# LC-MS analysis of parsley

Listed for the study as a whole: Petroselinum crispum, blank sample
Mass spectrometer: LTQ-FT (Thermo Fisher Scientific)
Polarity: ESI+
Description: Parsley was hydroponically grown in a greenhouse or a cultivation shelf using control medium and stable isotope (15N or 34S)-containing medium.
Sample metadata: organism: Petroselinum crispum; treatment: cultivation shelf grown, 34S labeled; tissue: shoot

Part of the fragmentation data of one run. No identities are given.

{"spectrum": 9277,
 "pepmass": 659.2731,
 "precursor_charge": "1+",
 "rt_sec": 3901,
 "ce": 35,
 "mass_to_charge": [303.2535, 583.3974, 599.3642, 627.2159, 641.3774],
 "RelativeIntensity": [27, 88, 23, 1000, 43]}

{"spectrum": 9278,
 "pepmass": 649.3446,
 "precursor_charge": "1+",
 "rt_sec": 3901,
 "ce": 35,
 "mass_to_charge": [184.0717, 255.2215, 270.9491, 272.2278, 301.2829, 314.2151, 317.3017, 323.3604, 329.6703, 369.3151, 391.4672, 399.4854, 439.2457, 456.1121, 497.0451, 516.5683, 519.2089, 553.0134, 567.8687, 569.4492, 572.7549, 595.5520, 603.7865, 618.4841, 619.4853, 620.4308, 621.1845, 622.2027, 627.8280, 629.7685, 632.4633, 640.8978, 641.8438],
 "RelativeIntensity": [69, 143, 241, 169, 92, 76, 199, 92, 76, 92, 109, 135, 76, 135, 126, 128, 109, 174, 199, 98, 135, 123, 109, 182, 152, 135, 250, 235, 162, 92, 1000, 483, 143]}

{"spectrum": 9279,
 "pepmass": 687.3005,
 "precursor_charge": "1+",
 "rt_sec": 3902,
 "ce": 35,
 "mass_to_charge": [261.3126, 293.1403, 339.3754, 439.3232, 455.2739, 481.8413, 506.7433, 556.1262, 582.6783, 615.3637, 621.3433, 639.3284, 641.1609, 643.1620, 654.7836, 656.0345, 659.6522, 667.3796, 668.3234, 669.3856],
 "RelativeIntensity": [207, 169, 359, 455, 581, 188, 150, 334, 360, 321, 321, 207, 226, 428, 522, 378, 394, 207, 921, 1000]}

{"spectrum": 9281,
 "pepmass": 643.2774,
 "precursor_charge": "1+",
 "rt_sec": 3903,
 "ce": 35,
 "mass_to_charge": [325.2742, 490.2786, 611.2941],
 "RelativeIntensity": [22, 37, 1000]}

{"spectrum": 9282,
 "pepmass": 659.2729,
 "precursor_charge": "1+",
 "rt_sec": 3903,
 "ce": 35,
 "mass_to_charge": [303.2064, 494.2576, 583.4052, 599.4219, 627.2267, 641.3224],
 "RelativeIntensity": [35, 23, 100, 35, 1000, 40]}

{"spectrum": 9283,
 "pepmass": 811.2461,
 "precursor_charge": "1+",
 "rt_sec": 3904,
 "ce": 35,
 "mass_to_charge": [271.0609, 433.1282, 475.1642, 519.1295, 541.2150, 563.3062, 725.0804, 793.3044],
 "RelativeIntensity": [761, 83, 21, 1000, 21, 71, 39, 38]}

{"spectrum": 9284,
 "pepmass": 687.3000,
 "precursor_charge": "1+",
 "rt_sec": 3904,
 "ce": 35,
 "mass_to_charge": [291.1230, 343.1152, 375.3251, 421.4145, 445.1799, 448.1233, 455.3208, 489.0395, 565.1378, 596.9175, 606.0173, 608.1730, 620.1440, 625.4799, 628.0977, 651.5330, 657.1982, 667.1167, 668.4259, 669.3547],
 "RelativeIntensity": [219, 224, 182, 196, 182, 153, 281, 294, 181, 224, 182, 295, 253, 295, 210, 181, 303, 727, 432, 1000]}

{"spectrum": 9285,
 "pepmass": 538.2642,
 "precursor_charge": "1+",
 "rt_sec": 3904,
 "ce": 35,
 "mass_to_charge": [270.1560, 328.2138, 356.2660, 357.3787, 374.3088, 375.3596, 392.2408, 393.3497, 520.1533, 521.3212],
 "RelativeIntensity": [31, 23, 73, 66, 1000, 731, 34, 30, 22, 49]}

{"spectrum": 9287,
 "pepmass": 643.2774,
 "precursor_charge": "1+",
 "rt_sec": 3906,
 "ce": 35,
 "mass_to_charge": [490.3455, 611.2407],
 "RelativeIntensity": [34, 1000]}

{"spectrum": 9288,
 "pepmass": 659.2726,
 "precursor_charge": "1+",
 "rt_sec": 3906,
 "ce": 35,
 "mass_to_charge": [303.1809, 494.1707, 583.4282, 599.3208, 627.1705, 641.3985],
 "RelativeIntensity": [31, 25, 98, 28, 1000, 34]}

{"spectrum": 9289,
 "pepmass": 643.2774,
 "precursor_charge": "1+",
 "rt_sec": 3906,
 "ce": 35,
 "mass_to_charge": [325.1561, 478.2439, 490.2111, 611.3091, 612.2969],
 "RelativeIntensity": [23, 24, 36, 1000, 681]}

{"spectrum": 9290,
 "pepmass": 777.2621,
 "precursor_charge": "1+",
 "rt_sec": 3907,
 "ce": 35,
 "mass_to_charge": [271.1557, 433.1461, 475.2358, 501.2678, 519.1511, 529.2805, 691.2526],
 "RelativeIntensity": [1000, 58, 32, 30, 712, 78, 72]}

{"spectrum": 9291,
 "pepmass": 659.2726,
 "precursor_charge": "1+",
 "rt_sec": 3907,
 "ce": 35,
 "mass_to_charge": [303.2134, 494.1966, 506.2143, 583.3185, 584.4234, 599.3627, 600.3694, 627.2009, 628.2432, 641.4050, 642.3415],
 "RelativeIntensity": [23, 29, 21, 82, 96, 26, 29, 1000, 947, 47, 49]}

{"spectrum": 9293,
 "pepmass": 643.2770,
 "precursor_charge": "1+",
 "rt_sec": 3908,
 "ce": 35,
 "mass_to_charge": [490.2622, 611.3043],
 "RelativeIntensity": [30, 1000]}

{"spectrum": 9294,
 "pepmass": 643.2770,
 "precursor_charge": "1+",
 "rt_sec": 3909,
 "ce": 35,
 "mass_to_charge": [325.1503, 478.2648, 490.3146, 611.2985, 612.3212],
 "RelativeIntensity": [24, 23, 37, 1000, 511]}

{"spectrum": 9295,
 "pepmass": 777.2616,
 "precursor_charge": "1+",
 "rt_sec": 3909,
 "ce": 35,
 "mass_to_charge": [271.0776, 433.1500, 475.2020, 501.2025, 519.2282, 529.2465, 691.2348, 759.3297],
 "RelativeIntensity": [1000, 57, 43, 25, 810, 46, 77, 29]}

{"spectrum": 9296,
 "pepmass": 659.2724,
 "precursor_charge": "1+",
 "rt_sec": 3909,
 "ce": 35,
 "mass_to_charge": [303.2535, 494.3405, 583.4057, 584.4533, 599.3068, 600.3719, 627.2436, 628.2385, 641.3145, 642.4951],
 "RelativeIntensity": [34, 24, 95, 69, 25, 23, 1000, 802, 27, 31]}

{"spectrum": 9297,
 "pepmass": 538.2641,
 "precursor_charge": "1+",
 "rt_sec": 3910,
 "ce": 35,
 "mass_to_charge": [356.2174, 357.3534, 374.3012, 375.2964, 392.3505, 393.3801, 507.2516, 520.2153, 521.2452],
 "RelativeIntensity": [80, 77, 1000, 665, 25, 25, 31, 20, 50]}

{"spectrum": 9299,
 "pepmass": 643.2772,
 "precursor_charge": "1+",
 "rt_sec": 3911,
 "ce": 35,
 "mass_to_charge": [478.2171, 490.2605, 611.3340, 612.2964],
 "RelativeIntensity": [26, 36, 1000, 617]}

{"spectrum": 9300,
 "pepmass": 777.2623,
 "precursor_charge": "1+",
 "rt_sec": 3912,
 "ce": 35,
 "mass_to_charge": [271.1531, 433.1749, 475.2632, 501.2741, 519.1484, 529.2021, 691.2849, 759.2618],
 "RelativeIntensity": [1000, 65, 55, 29, 717, 54, 58, 27]}

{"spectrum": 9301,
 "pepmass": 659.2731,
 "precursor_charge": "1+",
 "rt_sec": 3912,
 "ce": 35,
 "mass_to_charge": [303.2372, 494.1534, 583.4056, 584.3441, 599.2298, 600.4022, 627.2719, 628.3345, 641.3914, 642.2623],
 "RelativeIntensity": [34, 33, 67, 92, 20, 35, 996, 1000, 26, 24]}

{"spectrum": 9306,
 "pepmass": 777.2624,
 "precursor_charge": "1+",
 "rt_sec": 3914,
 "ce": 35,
 "mass_to_charge": [271.0705, 272.1417, 433.0917, 475.2075, 501.1787, 519.1512, 520.2330, 529.3038, 530.3406, 691.1685, 692.2430],
 "RelativeIntensity": [1000, 122, 66, 51, 23, 779, 193, 49, 22, 82, 21]}

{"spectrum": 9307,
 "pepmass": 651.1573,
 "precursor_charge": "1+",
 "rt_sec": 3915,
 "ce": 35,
 "mass_to_charge": [271.0977, 272.0623, 433.1673, 475.1330, 519.1728, 520.2427, 565.1647, 566.1705, 633.3515, 634.2747],
 "RelativeIntensity": [1000, 232, 40, 34, 551, 301, 69, 30, 44, 38]}

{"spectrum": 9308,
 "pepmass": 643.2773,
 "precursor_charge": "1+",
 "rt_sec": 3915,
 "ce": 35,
 "mass_to_charge": [479.2812, 491.2957, 611.3230, 612.3480, 613.3211, 627.4495],
 "RelativeIntensity": [21, 61, 66, 1000, 798, 23]}

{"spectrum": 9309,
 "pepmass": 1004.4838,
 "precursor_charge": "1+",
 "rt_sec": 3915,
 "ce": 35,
 "mass_to_charge": [695.5160, 713.3701, 767.5906, 806.4047, 824.5502, 842.3148, 857.4747, 986.3589],
 "RelativeIntensity": [338, 28, 20, 26, 138, 1000, 60, 77]}

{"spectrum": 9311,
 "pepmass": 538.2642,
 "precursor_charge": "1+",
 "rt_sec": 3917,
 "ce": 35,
 "mass_to_charge": [356.2610, 374.2603, 392.2586, 520.3393],
 "RelativeIntensity": [88, 1000, 29, 25]}

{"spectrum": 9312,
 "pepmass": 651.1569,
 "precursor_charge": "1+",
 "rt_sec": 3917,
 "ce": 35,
 "mass_to_charge": [271.1032, 433.1844, 475.2095, 519.1447, 565.1063, 633.3623],
 "RelativeIntensity": [1000, 48, 31, 660, 63, 24]}

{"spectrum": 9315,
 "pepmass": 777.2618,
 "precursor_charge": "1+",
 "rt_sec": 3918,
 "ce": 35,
 "mass_to_charge": [271.0865, 272.0544, 433.1846, 475.2249, 519.1771, 520.2158, 529.3346, 691.2026, 692.2704, 759.4796],
 "RelativeIntensity": [1000, 154, 75, 47, 864, 192, 54, 68, 28, 33]}

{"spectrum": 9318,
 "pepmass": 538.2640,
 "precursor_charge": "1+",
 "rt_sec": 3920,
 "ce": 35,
 "mass_to_charge": [356.3434, 374.2435, 392.2468, 520.3514],
 "RelativeIntensity": [80, 1000, 38, 22]}

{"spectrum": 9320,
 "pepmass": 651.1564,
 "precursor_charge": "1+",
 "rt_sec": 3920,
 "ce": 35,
 "mass_to_charge": [271.0979, 272.0901, 403.1745, 433.0638, 434.1581, 475.2310, 476.2515, 519.1847, 520.1968, 565.1460, 566.1922, 633.3564, 634.3873],
 "RelativeIntensity": [1000, 381, 31, 35, 29, 23, 23, 621, 399, 70, 54, 36, 43]}

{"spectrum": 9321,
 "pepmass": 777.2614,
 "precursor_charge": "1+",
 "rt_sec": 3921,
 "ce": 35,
 "mass_to_charge": [271.0711, 272.1119, 313.1968, 433.1620, 475.0205, 476.2908, 519.1455, 520.2278, 529.2989, 651.1090, 691.1367, 692.1153, 760.3506],
 "RelativeIntensity": [1000, 183, 23, 52, 33, 24, 698, 198, 38, 23, 66, 33, 21]}

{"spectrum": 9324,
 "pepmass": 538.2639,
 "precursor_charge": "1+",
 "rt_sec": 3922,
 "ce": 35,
 "mass_to_charge": [269.2036, 356.3013, 374.2208, 392.3655, 520.4261],
 "RelativeIntensity": [24, 73, 1000, 34, 27]}

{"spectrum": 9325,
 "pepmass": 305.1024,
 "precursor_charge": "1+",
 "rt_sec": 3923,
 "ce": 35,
 "mass_to_charge": [203.0158],
 "RelativeIntensity": [1000]}

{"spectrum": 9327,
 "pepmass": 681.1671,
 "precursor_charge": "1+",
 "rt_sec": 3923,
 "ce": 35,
 "mass_to_charge": [286.1008, 301.1237, 433.1182, 463.2450, 505.1617, 549.2170, 595.2595, 637.1540, 662.4693, 663.3467],
 "RelativeIntensity": [78, 1000, 24, 48, 38, 560, 54, 20, 23, 25]}

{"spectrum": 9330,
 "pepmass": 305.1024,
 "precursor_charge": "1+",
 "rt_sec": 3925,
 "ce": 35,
 "mass_to_charge": [203.0116],
 "RelativeIntensity": [1000]}

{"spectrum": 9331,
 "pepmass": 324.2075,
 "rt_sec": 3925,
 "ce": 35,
 "mass_to_charge": [212.1290, 268.1170],
 "RelativeIntensity": [32, 1000]}

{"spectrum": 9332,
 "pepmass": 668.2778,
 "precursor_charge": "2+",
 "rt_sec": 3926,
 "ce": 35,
 "mass_to_charge": [255.1942, 288.1481, 303.2557, 333.1840, 412.3181, 413.4744, 418.3528, 429.4686, 455.3668, 474.2094, 557.8229, 596.5358, 600.9361, 610.2253, 619.0084, 621.2211, 627.2238, 631.5529, 632.3690, 635.3752, 638.9855, 641.0438, 642.0314, 643.2974, 645.4617, 649.2368, 650.3100, 651.7998, 652.4178, 659.2902, 677.5745],
 "RelativeIntensity": [32, 85, 47, 41, 21, 23, 28, 27, 171, 30, 27, 33, 26, 25, 61, 23, 1000, 26, 26, 26, 30, 34, 23, 330, 30, 139, 53, 34, 62, 660, 21]}

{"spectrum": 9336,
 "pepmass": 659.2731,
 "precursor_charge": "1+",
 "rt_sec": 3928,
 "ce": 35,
 "mass_to_charge": [303.2062, 494.1871, 583.3636, 599.4667, 627.3082, 640.7244, 641.3912],
 "RelativeIntensity": [32, 26, 86, 30, 1000, 28, 42]}

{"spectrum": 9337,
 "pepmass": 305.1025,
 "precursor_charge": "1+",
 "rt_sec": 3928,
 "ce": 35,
 "mass_to_charge": [202.9859],
 "RelativeIntensity": [1000]}

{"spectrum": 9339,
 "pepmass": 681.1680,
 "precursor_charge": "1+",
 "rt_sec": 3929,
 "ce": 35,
 "mass_to_charge": [258.1870, 286.1403, 301.1237, 463.2725, 504.9824, 549.2054, 595.1314, 649.1390, 662.4542, 663.3015],
 "RelativeIntensity": [35, 94, 1000, 37, 22, 511, 41, 21, 46, 32]}
